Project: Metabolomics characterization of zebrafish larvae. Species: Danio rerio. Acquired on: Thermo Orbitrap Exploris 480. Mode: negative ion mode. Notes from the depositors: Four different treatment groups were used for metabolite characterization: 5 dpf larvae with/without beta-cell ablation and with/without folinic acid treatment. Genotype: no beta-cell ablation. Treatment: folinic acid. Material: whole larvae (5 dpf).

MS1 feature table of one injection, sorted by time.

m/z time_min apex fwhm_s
221.067 6.19 2.4e5 5
353.162 6.19 2.1e5 4
201.088 6.19 1.9e5 4
446.238 6.19 1.8e5 3
627.375 6.19 1.7e5 5
146.082 6.19 1.7e5 3
266.104 6.19 1.5e5 3
457.269 6.19 1.5e5 3
244.100 6.19 1.5e5 4
219.101 6.19 1.4e5 4
300.040 6.19 1.3e5 5
364.118 6.19 1.3e5 4
230.135 6.19 1.2e5 3
328.056 6.19 1.2e5 5
321.109 6.19 1.2e5 4
328.151 6.19 1.1e5 3
231.018 6.19 1.1e5 3
153.099 6.19 1.1e5 4
339.166 6.19 1.0e5 4
445.136 6.19 1.0e5 3
92.048 6.19 9.9e4 3
410.131 6.19 9.2e4 3
494.254 6.19 9.0e4 13
271.082 6.19 8.6e4 5
241.999 6.19 8.2e4 5
230.159 6.19 8.1e4 13
266.009 6.19 7.1e4 3
260.096 6.19 6.4e4 5
414.138 6.19 6.3e4 4
565.200 6.20 4.2e5 3
341.037 6.20 3.8e5 5
284.125 6.20 2.9e5 4
295.140 6.20 2.7e5 4
212.023 6.20 2.3e5 3
236.035 6.20 2.3e5 5
207.088 6.20 2.3e5 4
385.572 6.20 1.9e5 5
362.084 6.20 1.9e5 5
251.114 6.20 1.8e5 4
404.138 6.20 1.7e5 4
156.006 6.20 1.4e5 5
316.043 6.20 1.3e5 4
276.091 6.20 1.3e5 4
231.099 6.20 1.2e5 5
333.634 6.20 1.1e5 4
314.057 6.20 1.1e5 3
385.070 6.20 1.0e5 3
625.359 6.20 9.7e4 8
196.029 6.20 8.8e4 3
223.028 6.20 8.0e4 3
414.165 6.20 6.3e4 3
119.035 6.21 3.5e5 6
328.045 6.21 3.1e5 4
152.996 6.21 2.9e5 4
169.081 6.21 2.5e5 4
167.079 6.21 2.1e5 4
154.044 6.21 2.0e5 5
174.077 6.21 1.8e5 5
305.018 6.21 1.8e5 3
282.084 6.21 1.7e5 4
242.187 6.21 1.6e5 10
215.056 6.21 1.1e5 5
237.055 6.21 9.8e4 3
414.077 6.21 9.3e4 4
159.041 6.21 9.2e4 3
487.217 6.21 8.3e4 5
114.936 6.21 6.2e4 9
693.185 6.22 6.7e5 3
369.178 6.22 4.9e5 4
403.162 6.22 4.0e5 4
529.129 6.22 3.8e5 3
145.014 6.22 3.4e5 4
216.999 6.22 3.1e5 4
287.125 6.22 3.0e5 5
154.966 6.22 2.8e5 4
147.030 6.22 2.6e5 5
538.116 6.22 2.6e5 4
187.072 6.22 2.3e5 4
137.036 6.22 2.3e5 4
163.061 6.22 2.2e5 5
290.034 6.22 2.0e5 5
198.035 6.22 2.0e5 6
342.060 6.22 1.8e5 4
77.015 6.22 1.4e5 4
455.131 6.22 1.4e5 5
316.069 6.22 1.3e5 5
551.111 6.22 1.2e5 3
176.056 6.22 1.2e5 4
293.081 6.22 1.1e5 5
214.029 6.22 9.9e4 4
267.074 6.22 9.3e4 3
86.523 6.22 9.1e4 3
550.116 6.22 8.9e4 3
319.101 6.22 8.6e4 5
311.089 6.22 8.5e4 3
158.939 6.22 7.8e4 10
185.082 6.22 7.7e4 9
288.099 6.22 6.7e4 3
302.136 6.22 6.6e4 5
264.035 6.22 6.0e4 3
317.073 6.23 6.3e5 5
102.020 6.23 5.8e5 4
305.045 6.23 4.4e5 5
215.104 6.23 4.0e5 5
538.202 6.23 3.3e5 3
116.035 6.23 3.2e5 5
209.012 6.23 3.2e5 5
171.030 6.23 3.1e5 5
278.070 6.23 3.1e5 6
96.020 6.23 3.0e5 5
365.071 6.23 3.0e5 3
446.015 6.23 2.6e5 5
165.005 6.23 2.5e5 5
211.001 6.23 2.4e5 4
75.009 6.23 2.3e5 5
159.030 6.23 1.9e5 5
216.018 6.23 1.5e5 4
391.139 6.23 1.4e5 5
153.086 6.23 1.4e5 5
180.082 6.23 1.4e5 8
370.120 6.23 1.3e5 5
225.019 6.23 1.1e5 3
166.013 6.23 1.1e5 5
171.041 6.23 1.1e5 3
144.067 6.23 1.0e5 5
144.006 6.23 9.9e4 3
132.030 6.23 9.7e4 9
588.143 6.23 9.5e4 5
74.025 6.23 9.4e4 4
163.025 6.23 8.4e4 9
480.239 6.23 8.3e4 12
446.097 6.23 8.1e4 5
144.030 6.23 8.0e4 3
397.246 6.23 7.9e4 4
223.082 6.23 7.3e4 3
161.009 6.23 6.9e4 6
149.068 6.23 6.9e4 3
261.109 6.23 6.8e4 3
154.062 6.23 6.7e4 9
162.023 6.23 6.1e4 14
199.011 6.23 5.8e4 3
389.056 6.23 5.7e4 9
217.083 6.24 3.8e5 5
179.056 6.24 2.7e5 5
300.193 6.24 2.5e5 5
387.053 6.24 2.4e5 4
544.128 6.24 2.2e5 3
340.224 6.24 1.4e5 4
134.036 6.24 1.1e5 6
250.020 6.24 1.0e5 4
242.078 6.24 1.0e5 6
414.236 6.24 9.9e4 3
236.060 6.24 7.5e4 4
203.964 6.24 6.9e4 4
96.960 6.24 6.7e4 9
138.020 6.24 6.6e4 3
418.137 6.24 6.1e4 16
95.025 6.26 3.5e5 16
111.009 6.26 3.4e5 7
247.112 6.26 2.6e5 4
297.090 6.26 2.4e5 4
167.061 6.26 1.8e5 3
199.073 6.26 1.5e5 5
192.051 6.26 1.5e5 5
265.119 6.26 1.2e5 4
225.088 6.26 1.1e5 5
141.020 6.26 1.1e5 7
259.013 6.26 9.5e4 5
194.049 6.26 8.6e4 3
327.072 6.26 8.4e4 3
302.212 6.26 8.2e4 6
317.231 6.26 7.9e4 3
259.083 6.26 7.4e4 5
185.003 6.26 6.6e4 5
506.262 6.26 6.5e4 4
457.115 6.26 5.8e4 4
343.123 6.27 3.6e5 4
85.030 6.27 3.5e5 11
76.040 6.27 3.1e5 3
221.093 6.27 2.4e5 3
250.058 6.27 2.4e5 5
199.038 6.27 2.1e5 6
178.026 6.27 1.5e5 7
474.236 6.27 1.4e5 3
429.091 6.27 1.0e5 3
330.203 6.27 9.9e4 5
119.026 6.27 9.4e4 5
762.944 6.27 9.2e4 4
342.120 6.27 8.8e4 3
189.040 6.27 8.1e4 7
775.951 6.27 7.5e4 4
151.056 6.27 7.1e4 3
350.110 6.27 7.0e4 5
326.054 6.27 6.5e4 3
121.046 6.27 5.9e4 5
749.429 6.27 5.8e4 3
244.015 6.28 6.4e5 4
279.135 6.28 2.6e5 3
180.053 6.28 2.5e5 12
481.246 6.28 2.4e5 11
251.104 6.28 2.3e5 7
317.126 6.28 2.1e5 3
482.254 6.28 1.4e5 14
286.177 6.28 1.1e5 5
108.029 6.28 6.6e4 9
395.114 6.28 6.4e4 3
255.020 6.28 5.9e4 3
215.140 6.29 3.3e5 5
385.246 6.29 2.1e5 5
316.188 6.29 1.2e5 4
734.913 6.29 1.1e5 4
227.168 6.29 7.9e4 3
219.081 6.29 5.8e4 4
134.049 6.30 1.9e5 3
121.027 6.30 1.2e5 3
292.131 6.30 1.1e5 5
178.053 6.31 6.1e5 5
210.104 6.31 2.4e5 3
242.034 6.31 2.2e5 5
728.894 6.31 2.0e5 5
256.109 6.31 1.5e5 3
109.986 6.31 1.3e5 33
227.961 6.31 1.2e5 5
272.057 6.31 1.2e5 4
195.061 6.31 9.1e4 5
320.062 6.31 9.0e4 5
326.208 6.31 8.7e4 5
253.110 6.31 8.3e4 3
388.091 6.31 7.8e4 5
160.043 6.31 7.3e4 5
302.172 6.31 6.3e4 3
203.056 6.32 6.2e5 16
373.078 6.32 4.0e5 16
247.094 6.32 3.7e5 5
405.104 6.32 3.6e5 16
200.024 6.32 3.6e5 4
252.074 6.32 3.4e5 10
308.138 6.32 1.7e5 3
304.034 6.32 1.2e5 12
229.083 6.32 1.2e5 5
344.040 6.32 1.1e5 13
249.092 6.32 8.4e4 3
310.135 6.32 7.0e4 3
177.050 6.32 6.7e4 5
387.134 6.33 2.4e5 5
287.052 6.33 1.8e5 5
290.115 6.33 9.4e4 5
204.024 6.33 6.4e4 4
134.895 6.35 3.2e5 14
136.892 6.35 1.1e5 13
341.054 6.35 9.3e4 13
278.115 6.35 8.7e4 5
75.036 6.35 8.1e4 7
737.899 6.35 6.5e4 5
161.046 6.36 2.8e5 19
887.450 6.36 1.9e5 6
339.075 6.36 1.6e5 13
206.094 6.36 1.4e5 8
240.993 6.36 1.1e5 16
401.183 6.36 1.0e5 4
527.144 6.36 1.0e5 8
307.049 6.36 6.6e4 11
103.022 6.37 3.6e5 11
305.081 6.37 2.9e5 7
325.060 6.37 2.4e5 14
189.020 6.37 1.5e5 12
357.086 6.37 1.3e5 13
271.023 6.37 1.1e5 12
194.906 6.37 6.3e4 12
73.030 6.37 5.9e4 7
281.114 6.37 5.7e4 4
260.104 6.38 5.9e5 5
265.055 6.38 5.9e5 9
319.097 6.38 1.3e5 7
443.077 6.38 1.1e5 10
296.152 6.38 8.1e4 3
203.036 6.38 6.9e4 7
221.958 6.39 9.6e4 9
264.051 6.39 8.5e4 10
442.084 6.39 5.9e4 13
311.089 6.39 5.7e4 6
231.135 6.40 4.3e5 9
95.025 6.40 2.0e5 18
297.090 6.40 1.9e5 7
283.069 6.40 6.9e4 6
220.958 6.43 6.4e5 10
201.124 6.43 4.9e5 5
441.080 6.43 3.0e5 11
235.109 6.43 8.0e4 5
203.067 6.44 5.1e5 5
280.086 6.44 2.5e5 5
173.057 6.44 1.3e5 5
304.138 6.44 7.2e4 4
178.991 6.44 6.0e4 14
223.028 6.45 1.7e5 6
187.072 6.47 3.6e5 10
197.003 6.48 2.6e5 6
196.090 6.48 2.4e5 8
99.009 6.48 2.1e5 5
300.135 6.48 1.9e5 14
132.868 6.48 1.9e5 7
134.865 6.48 1.3e5 7
244.130 6.48 9.9e4 10
271.087 6.48 7.2e4 7
136.863 6.48 6.7e4 7
276.079 6.49 3.2e5 7
175.015 6.49 7.1e4 11
281.095 6.50 3.6e5 9
290.945 6.52 3.7e5 8
99.009 6.52 2.4e5 5
295.049 6.52 2.2e5 8
313.060 6.53 5.9e5 11
142.999 6.53 4.2e5 9
112.986 6.53 3.1e5 7
226.012 6.53 2.3e5 10
115.004 6.53 2.0e5 12
274.950 6.53 1.6e5 9
124.002 6.53 1.5e5 33
229.997 6.53 6.9e4 16
174.017 6.54 6.0e5 10
123.902 6.54 2.4e5 14
93.009 6.55 5.7e5 5
133.016 6.55 3.2e5 5
271.106 6.55 2.0e5 7
387.113 6.56 3.9e5 5
177.029 6.56 1.4e5 9
151.040 6.56 1.3e5 8
160.044 6.56 1.3e5 6
217.119 6.56 1.2e5 10
218.030 6.56 1.2e5 6
376.122 6.56 1.1e5 8
236.005 6.56 1.0e5 9
216.015 6.56 6.4e4 9
76.040 6.57 3.0e5 5
254.015 6.57 2.1e5 13
258.071 6.57 1.3e5 5
152.124 6.57 1.1e5 8
125.900 6.57 1.1e5 14
758.208 6.57 6.3e4 5
355.162 6.58 1.8e5 5
144.923 6.58 5.9e4 21
88.004 6.60 4.9e5 38
89.024 6.60 4.8e5 16
210.088 6.60 3.2e5 9
233.093 6.61 1.1e5 7
242.991 6.61 7.4e4 8
304.034 6.63 8.9e4 7
139.026 6.64 3.9e5 12
273.109 6.64 3.8e5 5
419.118 6.64 1.3e5 6
819.384 6.64 1.1e5 5
204.080 6.64 9.6e4 6
236.091 6.64 7.9e4 6
285.086 6.64 7.5e4 6
400.115 6.64 6.8e4 5
96.020 6.64 6.4e4 14
299.071 6.65 1.8e5 7
271.070 6.65 1.1e5 7
154.026 6.65 1.1e5 6
173.057 6.65 9.3e4 9
358.119 6.65 8.5e4 8
318.082 6.65 6.5e4 8
415.123 6.66 2.6e5 7
290.020 6.66 1.4e5 7
344.040 6.66 1.2e5 7
183.029 6.66 1.0e5 12
407.173 6.66 7.4e4 5
810.040 6.66 7.1e4 5
237.076 6.67 1.6e5 7
462.151 6.67 8.8e4 6
171.030 6.67 8.4e4 15
216.114 6.67 8.0e4 7
304.066 6.67 7.9e4 8
390.144 6.67 7.1e4 5
231.078 6.67 5.9e4 7
473.165 6.69 3.8e5 6
272.056 6.69 1.3e5 7
495.147 6.69 1.1e5 5
165.068 6.69 8.6e4 7
294.038 6.69 7.7e4 8
441.100 6.69 7.0e4 7
260.104 6.69 6.9e4 5
197.032 6.69 6.4e4 5
368.161 6.69 5.9e4 5
159.066 6.70 1.8e5 7
216.998 6.70 1.2e5 7
386.121 6.70 1.1e5 5
195.992 6.70 1.0e5 6
305.045 6.70 9.9e4 13
225.057 6.70 8.0e4 5
98.079 6.70 5.9e4 4
423.140 6.70 5.8e4 6
147.045 6.71 5.8e5 7
172.070 6.71 2.5e5 5
146.046 6.71 2.1e5 5
243.068 6.71 1.9e5 7
192.067 6.71 1.2e5 6
173.082 6.71 1.1e5 5
157.014 6.71 1.0e5 14
248.060 6.71 1.0e5 5
